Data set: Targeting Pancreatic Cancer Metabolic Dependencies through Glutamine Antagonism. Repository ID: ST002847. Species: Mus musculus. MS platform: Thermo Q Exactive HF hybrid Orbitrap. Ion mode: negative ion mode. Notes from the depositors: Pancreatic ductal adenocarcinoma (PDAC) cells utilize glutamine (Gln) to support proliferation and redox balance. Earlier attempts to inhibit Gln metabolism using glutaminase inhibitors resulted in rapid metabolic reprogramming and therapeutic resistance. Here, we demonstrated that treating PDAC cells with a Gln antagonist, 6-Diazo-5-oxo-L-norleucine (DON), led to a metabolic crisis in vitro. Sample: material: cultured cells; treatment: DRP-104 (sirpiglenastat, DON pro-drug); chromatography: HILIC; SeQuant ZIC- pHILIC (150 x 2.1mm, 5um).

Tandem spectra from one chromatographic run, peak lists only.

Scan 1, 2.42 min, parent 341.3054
#Peak m/z | rel_int
59.0127 | 445
71.0128 | 187
77.9752 | 167
77.9792 | 207
77.9836 | 203
77.9878 | 659
77.9964 | 187
78.0016 | 568
78.0078 | 283
78.0122 | 694
78.0181 | 151
78.0228 | 391
86.0000 | 185
88.0153 | 460
89.0231 | 280
91.0390 | 1000
121.8414 | 143
121.8498 | 555
121.8671 | 235
121.8764 | 847
121.8892 | 277
121.8986 | 697
121.9093 | 163
121.9190 | 208
211.8729 | 513
309.2805 | 349
339.2895 | 329
341.3057 | 506

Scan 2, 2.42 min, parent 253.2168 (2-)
#Peak m/z | rel_int
52.8789 | 13
55.5987 | 13
77.9653 | 19
77.9780 | 37
77.9851 | 25
77.9909 | 51
77.9985 | 22
78.0073 | 45
78.0138 | 42
78.0176 | 39
78.0235 | 37
85.6272 | 12
110.4693 | 26
121.8300 | 36
121.8408 | 17
121.8547 | 79
121.8637 | 18
121.8688 | 25
121.8799 | 52
121.8876 | 39
121.8998 | 64
121.9083 | 26
121.9188 | 34
122.9212 | 13
128.8535 | 15
182.6042 | 17
209.7357 | 94
253.2173 | 1000

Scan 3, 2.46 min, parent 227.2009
#Peak m/z | rel_int
58.9906 | 21
77.9466 | 29
77.9833 | 52
77.9928 | 109
77.9983 | 46
78.0034 | 94
78.0114 | 115
78.0250 | 70
121.8358 | 28
121.8409 | 34
121.8582 | 130
121.8697 | 50
121.8794 | 158
121.8879 | 38
121.8952 | 93
121.9063 | 47
121.9216 | 56
227.2016 | 1000

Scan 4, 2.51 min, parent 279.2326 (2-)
#Peak m/z | rel_int
62.3630 | 13
76.8324 | 13
77.9796 | 29
77.9865 | 20
77.9903 | 76
77.9977 | 23
78.0029 | 44
78.0114 | 63
78.0172 | 28
78.0255 | 30
93.7431 | 15
111.0835 | 22
111.0921 | 27
111.1009 | 20
111.1467 | 13
121.8101 | 18
121.8334 | 26
121.8553 | 83
121.8695 | 25
121.8777 | 91
121.8957 | 50
121.9065 | 23
121.9235 | 37
144.2182 | 14
152.2284 | 13
183.6575 | 13
216.2092 | 19
279.2332 | 1000

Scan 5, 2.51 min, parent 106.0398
#Peak m/z | rel_int
77.9686 | 100
77.9803 | 233
77.9922 | 521
77.9990 | 112
78.0034 | 270
78.0085 | 197
78.0125 | 386
78.0180 | 378
78.0262 | 212
106.0400 | 1000

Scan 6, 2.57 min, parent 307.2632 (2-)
#Peak m/z | rel_int
54.1748 | 23
74.2324 | 22
77.9673 | 24
77.9812 | 48
77.9887 | 94
78.0021 | 89
78.0123 | 129
78.0228 | 59
78.0346 | 22
88.4553 | 22
110.8853 | 47
110.8937 | 31
121.8331 | 45
121.8585 | 92
121.8729 | 92
121.8843 | 55
121.8937 | 75
121.9043 | 65
121.9240 | 45
129.3409 | 29
183.2985 | 38
197.8555 | 21
203.4294 | 25
206.4647 | 21
211.5740 | 77
223.9282 | 25
246.1757 | 23
307.2644 | 1000

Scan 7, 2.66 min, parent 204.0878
#Peak m/z | rel_int
76.9513 | 83
77.9468 | 21
77.9796 | 52
77.9898 | 127
77.9997 | 87
78.0129 | 126
78.0202 | 44
78.0250 | 43
93.1128 | 19
121.8306 | 43
121.8394 | 30
121.8494 | 75
121.8600 | 57
121.8691 | 61
121.8806 | 85
121.8945 | 102
121.9055 | 23
121.9106 | 25
121.9201 | 58
183.9037 | 29
184.1348 | 22
204.0883 | 1000

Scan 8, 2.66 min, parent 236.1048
#Peak m/z | rel_int
77.9745 | 20
77.9816 | 20
77.9860 | 27
77.9908 | 68
77.9971 | 27
78.0021 | 65
78.0111 | 66
78.0160 | 27
78.0202 | 41
78.0247 | 33
110.8914 | 21
110.9002 | 42
121.8314 | 29
121.8445 | 40
121.8531 | 63
121.8668 | 49
121.8751 | 87
121.8925 | 70
121.9036 | 73
121.9199 | 32
134.0371 | 17
148.0523 | 124
176.0836 | 38
177.0917 | 118
192.1150 | 157
218.0951 | 58
223.9403 | 18
236.1054 | 1000

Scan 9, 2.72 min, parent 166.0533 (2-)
#Peak m/z | rel_int
77.9806 | 42
77.9859 | 27
77.9905 | 94
78.0018 | 69
78.0098 | 38
78.0154 | 64
78.0184 | 24
78.0234 | 35
79.9564 | 551
80.9641 | 27
111.2268 | 37
121.8320 | 31
121.8517 | 78
121.8625 | 41
121.8724 | 64
121.8830 | 38
121.8906 | 51
121.8998 | 99
121.9147 | 33
121.9247 | 31
166.0537 | 1000

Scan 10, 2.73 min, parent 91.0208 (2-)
#Peak m/z | rel_int
59.9662 | 161
74.9898 | 740
75.9611 | 50
77.9811 | 46
77.9919 | 125
78.0025 | 95
78.0099 | 62
78.0156 | 67
78.0233 | 58
91.0209 | 92
93.0003 | 1000

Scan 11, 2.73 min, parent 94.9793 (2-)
#Peak m/z | rel_int
76.9690 | 1000
77.9928 | 79
78.0032 | 72
78.0109 | 58
78.0241 | 43
94.9796 | 603

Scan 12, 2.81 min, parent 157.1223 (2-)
#Peak m/z | rel_int
51.1796 | 24
70.9698 | 27
77.9838 | 63
77.9924 | 143
77.9969 | 48
78.0060 | 69
78.0121 | 42
78.0173 | 104
78.0225 | 40
78.0283 | 63
78.0522 | 28
93.7373 | 23
95.6257 | 24
104.6398 | 27
106.2236 | 28
110.9937 | 30
111.0025 | 27
111.0113 | 35
121.8394 | 48
121.8556 | 111
121.8665 | 38
121.8835 | 156
121.9059 | 127
121.9152 | 28
121.9267 | 53
129.4923 | 28
134.2106 | 24
157.1228 | 1000

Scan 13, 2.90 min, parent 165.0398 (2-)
#Peak m/z | rel_int
74.9897 | 153
77.9871 | 59
77.9927 | 89
77.9995 | 51
78.0093 | 52
78.0148 | 114
78.0240 | 58
91.0211 | 44
93.0000 | 90
121.8510 | 104
121.8752 | 164
121.8945 | 56
121.9053 | 77
149.0088 | 1000
165.0402 | 263

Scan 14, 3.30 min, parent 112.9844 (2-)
#Peak m/z | rel_int
68.9947 | 1000
77.9972 | 56
78.0065 | 67
78.0110 | 54
78.0188 | 64
121.8620 | 83
121.8801 | 87
121.8905 | 43
121.9036 | 97

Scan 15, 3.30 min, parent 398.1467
#Peak m/z | rel_int
59.0127 | 56
73.0396 | 46
77.9932 | 52
78.0166 | 51
98.0236 | 41
115.0503 | 86
116.0495 | 339
121.8600 | 49
121.8865 | 43
121.9061 | 50
125.0233 | 44
137.0712 | 108
142.0501 | 1000
150.0551 | 51
181.0614 | 401
197.0930 | 48
244.1097 | 88
398.1473 | 145

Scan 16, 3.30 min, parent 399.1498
#Peak m/z | rel_int
59.0128 | 64
77.9817 | 63
77.9873 | 72
77.9927 | 204
78.0031 | 184
78.0074 | 77
78.0167 | 149
78.0245 | 75
115.0506 | 111
116.0496 | 280
117.0531 | 151
121.8362 | 85
121.8574 | 245
121.8768 | 263
121.8871 | 108
121.9019 | 255
121.9278 | 54
142.0501 | 1000
143.0537 | 464
150.0550 | 54
181.0614 | 358
182.0647 | 223
182.8026 | 61
198.0963 | 58
214.8310 | 85
245.1113 | 96
358.2832 | 80
399.1512 | 216

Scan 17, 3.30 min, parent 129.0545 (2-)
#Peak m/z | rel_int
50.5451 | 142
54.1629 | 163
58.5905 | 161
62.3222 | 166
73.9965 | 220
75.7511 | 147
77.9794 | 201
77.9851 | 243
77.9898 | 274
77.9953 | 598
78.0057 | 319
78.0142 | 947
78.0278 | 456
110.5275 | 174
110.5363 | 322
111.3989 | 162
121.8257 | 203
121.8351 | 340
121.8467 | 194
121.8555 | 728
121.8675 | 304
121.8769 | 737
121.8877 | 264
121.9031 | 1000
121.9209 | 239
121.9292 | 274

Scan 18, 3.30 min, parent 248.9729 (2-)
#Peak m/z | rel_int
70.8118 | 19
77.9363 | 19
77.9706 | 20
77.9821 | 37
77.9893 | 61
77.9948 | 49
78.0014 | 53
78.0065 | 31
78.0113 | 40
78.0168 | 65
78.0260 | 58
95.6242 | 26
95.6306 | 26
110.3186 | 39
121.8371 | 37
121.8613 | 86
121.8742 | 59
121.8855 | 67
121.9041 | 104
121.9220 | 45
128.6732 | 31
182.3638 | 34
212.9020 | 22
212.9219 | 42
222.2122 | 18
222.7742 | 21
245.2314 | 18
248.9733 | 1000

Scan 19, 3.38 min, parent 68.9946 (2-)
#Peak m/z | rel_int
57.6655 | 9
59.4122 | 9
68.9947 | 1000
77.9698 | 10
77.9772 | 9
77.9816 | 19
77.9879 | 28
77.9934 | 37
78.0047 | 22
78.0089 | 31
78.0142 | 53
78.0228 | 22
78.0276 | 14
79.7066 | 10

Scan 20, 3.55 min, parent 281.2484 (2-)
#Peak m/z | rel_int
77.9579 | 19
77.9713 | 16
77.9844 | 37
77.9912 | 66
77.9967 | 33
78.0040 | 55
78.0139 | 66
78.0191 | 27
78.0237 | 29
78.0292 | 31
110.5951 | 18
110.6026 | 27
110.6115 | 24
121.8140 | 17
121.8381 | 35
121.8473 | 20
121.8623 | 79
121.8721 | 20
121.8762 | 46
121.8870 | 67
121.9066 | 76
121.9253 | 34
129.0062 | 24
182.8447 | 22
212.2803 | 30
223.3394 | 20
225.0226 | 16
281.2489 | 1000

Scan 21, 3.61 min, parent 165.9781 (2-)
#Peak m/z | rel_int
57.9746 | 107
77.9908 | 22
78.0152 | 29
79.9563 | 397
80.9640 | 19
102.0337 | 19
121.8593 | 30
121.8813 | 34
121.9065 | 24
134.0060 | 226
165.9784 | 1000

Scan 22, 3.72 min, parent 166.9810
#Peak m/z | rel_int
57.9746 | 82
58.9744 | 9
58.9780 | 13
77.9813 | 13
77.9882 | 9
77.9924 | 25
77.9983 | 13
78.0041 | 23
78.0100 | 19
78.0190 | 29
78.0275 | 12
79.9564 | 25
96.0955 | 8
103.0372 | 15
110.8576 | 8
121.8648 | 30
121.8765 | 16
121.8876 | 38
121.9061 | 36
121.9156 | 10
121.9313 | 8
134.0065 | 17
135.0098 | 182
166.9815 | 1000

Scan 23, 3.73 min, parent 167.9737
#Peak m/z | rel_int
57.9746 | 49
59.9704 | 62
65.9392 | 6
74.0947 | 5
77.9825 | 12
77.9868 | 6
77.9934 | 30
78.0049 | 22
78.0137 | 9
78.0190 | 28
78.0276 | 11
78.0326 | 6
81.9518 | 19
102.0336 | 20
121.8417 | 11
121.8624 | 31
121.8845 | 36
121.9025 | 21
121.9132 | 11
121.9299 | 11
127.9584 | 5
129.0992 | 6
134.0061 | 113
136.0018 | 98
167.9741 | 1000

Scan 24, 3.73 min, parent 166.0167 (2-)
#Peak m/z | rel_int
57.9746 | 512
77.9940 | 57
78.0086 | 47
78.0205 | 52
79.9564 | 147
102.0340 | 100
121.8878 | 84
121.9111 | 63
134.0061 | 1000

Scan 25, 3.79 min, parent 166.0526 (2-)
#Peak m/z | rel_int
57.0456 | 92
57.9746 | 361
77.9639 | 90
77.9713 | 89
77.9838 | 199
77.9961 | 405
78.0087 | 261
78.0130 | 132
78.0185 | 492
78.0284 | 211
79.9563 | 530
96.0853 | 89
110.8497 | 157
110.8593 | 90
119.6143 | 93
121.7934 | 93
121.8204 | 123
121.8358 | 99
121.8584 | 387
121.8844 | 612
121.9021 | 421
121.9127 | 148
121.9308 | 147
129.2913 | 120
129.3023 | 120
134.0060 | 840
166.0536 | 1000
183.2344 | 102

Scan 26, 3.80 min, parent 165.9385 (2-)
#Peak m/z | rel_int
57.9746 | 482
78.0107 | 44
78.0168 | 45
79.9563 | 106
102.0339 | 103
121.8572 | 61
121.8811 | 67
121.8993 | 44
134.0061 | 1000

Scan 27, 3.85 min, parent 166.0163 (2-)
#Peak m/z | rel_int
57.9746 | 478
77.9873 | 44
77.9985 | 53
78.0090 | 46
78.0172 | 71
79.9563 | 117
102.0338 | 75
121.8582 | 50
121.8728 | 45
121.8808 | 72
121.8925 | 45
121.9096 | 67
134.0061 | 1000

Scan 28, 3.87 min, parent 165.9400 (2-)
#Peak m/z | rel_int
57.9746 | 446
79.9564 | 123
102.0339 | 87
121.8616 | 54
134.0061 | 1000
165.9382 | 99

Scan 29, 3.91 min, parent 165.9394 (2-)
#Peak m/z | rel_int
57.9746 | 495
77.9940 | 44
78.0119 | 43
79.9563 | 203
102.0340 | 105
121.8619 | 44
121.8770 | 54
121.8969 | 46
134.0061 | 1000
165.9415 | 94

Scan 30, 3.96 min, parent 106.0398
#Peak m/z | rel_int
65.0139 | 204
77.9846 | 264
77.9940 | 1000
78.0039 | 680
78.0094 | 203
78.0111 | 318
78.0166 | 916
78.0243 | 272
78.0290 | 332
96.0404 | 242
106.0399 | 267

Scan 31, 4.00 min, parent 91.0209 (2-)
#Peak m/z | rel_int
59.9662 | 113
74.9897 | 762
75.9612 | 74
77.9822 | 42
77.9914 | 85
77.9970 | 51
78.0068 | 54
78.0114 | 82
78.0144 | 60
78.0194 | 45
91.0210 | 94
93.0003 | 1000

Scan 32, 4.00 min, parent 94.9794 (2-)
#Peak m/z | rel_int
76.9690 | 1000
77.9939 | 79
78.0049 | 53
78.0098 | 42
78.0183 | 48
94.9796 | 547

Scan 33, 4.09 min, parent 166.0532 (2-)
#Peak m/z | rel_int
77.9829 | 23
77.9961 | 59
78.0038 | 44
78.0091 | 26
78.0145 | 50
78.0203 | 47
78.0303 | 26
79.9563 | 549
80.9640 | 25
121.8620 | 85
121.8697 | 23
121.8871 | 86
121.9079 | 80
121.9282 | 27
134.0057 | 43
166.0537 | 1000

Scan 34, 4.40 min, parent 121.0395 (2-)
#Peak m/z | rel_int
54.1752 | 244
77.9706 | 270
77.9792 | 283
77.9872 | 535
77.9962 | 1000
78.0006 | 421
78.0058 | 770
78.0104 | 730
78.0178 | 978
78.0226 | 703
78.0295 | 472
78.0346 | 354
79.9561 | 255
87.2361 | 226
96.0228 | 285
110.7666 | 280
110.7749 | 316
116.4964 | 248
118.6033 | 253
129.2131 | 272

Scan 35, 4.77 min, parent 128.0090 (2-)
#Peak m/z | rel_int
55.6778 | 159
77.9814 | 382
77.9879 | 220
77.9921 | 562
77.9974 | 408
78.0034 | 427
78.0089 | 471
78.0175 | 992
78.0262 | 273
78.0307 | 272
82.3990 | 177
83.7269 | 187
93.7390 | 204
95.6786 | 223
108.5887 | 175
108.8898 | 175
110.3360 | 197
110.3713 | 201
110.3802 | 165
121.8433 | 212
121.8556 | 289
121.8661 | 727
121.8777 | 418
121.8884 | 1000
121.9047 | 870
121.9225 | 250
121.9315 | 334
128.0094 | 457

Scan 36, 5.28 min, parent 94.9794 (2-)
#Peak m/z | rel_int
76.9690 | 1000
77.9955 | 62
78.0196 | 59
94.9796 | 565

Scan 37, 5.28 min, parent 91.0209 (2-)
#Peak m/z | rel_int
59.9663 | 137
74.9898 | 672
75.9609 | 72
77.9827 | 49
77.9900 | 68
77.9957 | 61
78.0026 | 94
78.0125 | 83
78.0179 | 56
78.0221 | 52
78.0278 | 44
91.0208 | 93
93.0004 | 1000
95.4376 | 42

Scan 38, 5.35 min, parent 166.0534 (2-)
#Peak m/z | rel_int
77.9871 | 24
77.9959 | 49
78.0043 | 61
78.0164 | 76
78.0271 | 26
79.9563 | 576
121.8454 | 28
121.8613 | 66
121.8786 | 51
121.8898 | 35
121.9006 | 62
121.9116 | 27
166.0537 | 1000

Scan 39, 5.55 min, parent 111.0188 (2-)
#Peak m/z | rel_int
73.8000 | 144
77.9732 | 118
77.9836 | 268
77.9944 | 745
77.9989 | 103
78.0050 | 478
78.0099 | 187
78.0183 | 602
78.0260 | 250
78.0308 | 192
81.1378 | 106
85.4158 | 116
93.7335 | 120
95.8105 | 119
111.0190 | 1000
121.8371 | 276
121.8565 | 472
121.8673 | 331
121.8778 | 365
121.8883 | 538
121.9033 | 787
121.9290 | 236
128.9173 | 218
128.9286 | 139

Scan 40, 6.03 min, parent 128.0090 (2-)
#Peak m/z | rel_int
62.3506 | 145
74.0445 | 255
77.9708 | 286
77.9778 | 231
77.9826 | 504
77.9889 | 256
77.9935 | 1000
78.0059 | 607
78.0149 | 955
78.0238 | 289
78.0289 | 374
87.2389 | 159
110.5957 | 209
110.6026 | 345
110.6113 | 456
121.8195 | 189
121.8346 | 267
121.8435 | 282
121.8557 | 644
121.8662 | 345
121.8787 | 762
121.8973 | 358
121.9075 | 891
121.9247 | 319
128.0093 | 599
149.7011 | 162

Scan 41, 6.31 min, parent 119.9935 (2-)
#Peak m/z | rel_int
63.9614 | 73
76.9513 | 186
77.9679 | 68
77.9751 | 65
77.9798 | 96
77.9869 | 120
77.9923 | 210
78.0082 | 219
78.0142 | 245
78.0234 | 133
87.2362 | 68
93.7345 | 61
95.7784 | 52
110.4684 | 57
110.4757 | 59
110.4846 | 78
110.4957 | 72
119.9938 | 1000
121.8238 | 61
121.8333 | 106
121.8467 | 84
121.8574 | 282
121.8807 | 179
121.8886 | 213
121.9000 | 290
121.9181 | 122
128.8631 | 64
128.8760 | 58

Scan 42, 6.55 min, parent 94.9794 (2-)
#Peak m/z | rel_int
76.9690 | 1000
77.9940 | 61
78.0046 | 43
78.0182 | 64
94.9796 | 578

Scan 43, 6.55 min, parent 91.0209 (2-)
#Peak m/z | rel_int
59.9665 | 113
74.9898 | 745
75.9611 | 68
77.9810 | 58
77.9908 | 102
78.0016 | 52
78.0068 | 59
78.0145 | 119
78.0195 | 46
78.0274 | 66
91.0210 | 88
93.0004 | 1000

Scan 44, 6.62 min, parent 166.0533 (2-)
#Peak m/z | rel_int
77.9840 | 24
77.9940 | 64
78.0034 | 32
78.0165 | 63
78.0277 | 28
79.9563 | 509
80.9640 | 29
121.8382 | 24
121.8563 | 37
121.8669 | 33
121.8860 | 71
121.8995 | 25
121.9103 | 37
166.0536 | 1000

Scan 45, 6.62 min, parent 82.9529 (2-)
#Peak m/z | rel_int
51.5492 | 11
64.6273 | 10
66.9580 | 85
77.2221 | 10
77.9776 | 12
77.9843 | 22
77.9894 | 34
77.9959 | 46
78.0005 | 24
78.0073 | 29
78.0164 | 66
78.0206 | 16
78.0297 | 24
82.9531 | 1000
95.6271 | 14

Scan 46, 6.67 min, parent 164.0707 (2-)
#Peak m/z | rel_int
56.2965 | 49
65.6243 | 40
72.0080 | 301
77.9807 | 73
77.9898 | 140
77.9951 | 84
77.9996 | 123
78.0052 | 194
78.0120 | 81
78.0173 | 72
78.0246 | 81
93.7359 | 49
106.4276 | 45
111.0749 | 88
111.0837 | 71
121.8398 | 58
121.8582 | 252
121.8776 | 259
121.9024 | 262
121.9257 | 94
147.0444 | 1000
164.0708 | 575

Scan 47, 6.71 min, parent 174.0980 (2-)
#Peak m/z | rel_int
61.9582 | 46
75.0115 | 221
77.9472 | 49
77.9698 | 52
77.9782 | 76
77.9831 | 120
77.9910 | 197
77.9965 | 99
78.0044 | 240
78.0148 | 290
78.0248 | 160
78.0306 | 90
85.5585 | 46
89.6845 | 52
110.9090 | 135
114.8448 | 62
115.2126 | 54
121.8397 | 96
121.8546 | 213
121.8656 | 109
121.8818 | 379
121.9011 | 266
121.9216 | 89
121.9314 | 107
129.3610 | 55
156.0748 | 1000
174.0985 | 722
183.3377 | 93

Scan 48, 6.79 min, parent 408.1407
#Peak m/z | rel_int
77.9509 | 107
77.9647 | 110
77.9785 | 126
77.9827 | 152
77.9914 | 508
78.0000 | 181
78.0054 | 403
78.0117 | 174
78.0156 | 459
78.0224 | 126
78.0272 | 222
78.0502 | 126
110.0239 | 210
121.8336 | 187
121.8507 | 165
121.8584 | 533
121.8757 | 349
121.8876 | 430
121.8982 | 207
121.9086 | 325
121.9201 | 143
121.9289 | 193
164.0709 | 514
183.1263 | 151
200.0562 | 238
243.0624 | 1000
358.9020 | 134
398.3403 | 103

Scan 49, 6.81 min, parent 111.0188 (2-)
#Peak m/z | rel_int
77.9706 | 27
77.9792 | 49
77.9925 | 110
78.0010 | 44
78.0062 | 47
78.0122 | 40
78.0176 | 77
78.0280 | 55
87.2362 | 18
94.0474 | 21
95.3887 | 23
96.0627 | 19
111.0190 | 1000
114.6655 | 19
121.8360 | 42
121.8620 | 93
121.8775 | 87
121.8989 | 83
121.9095 | 34
121.9215 | 25
121.9293 | 20

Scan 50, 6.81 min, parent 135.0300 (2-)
#Peak m/z | rel_int
51.8641 | 44
54.9449 | 47
58.8392 | 50
65.0136 | 89
77.9716 | 56
77.9811 | 121
77.9861 | 59
77.9899 | 99
77.9953 | 209
78.0041 | 222
78.0154 | 309
78.0274 | 139
92.0244 | 1000
93.7337 | 57
110.4930 | 85
110.5021 | 61
121.8356 | 74
121.8529 | 82
121.8635 | 252
121.8817 | 338
121.8895 | 97
121.9030 | 322
121.9257 | 114
128.8853 | 64
135.0303 | 971

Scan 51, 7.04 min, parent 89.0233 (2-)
#Peak m/z | rel_int
59.0127 | 72
71.0126 | 58
77.9737 | 62
77.9795 | 91
77.9842 | 91
77.9898 | 86
77.9952 | 202
78.0060 | 141
78.0142 | 295
78.0230 | 51
78.0280 | 170
87.0074 | 60
89.0234 | 1000
92.9466 | 58
95.8624 | 86
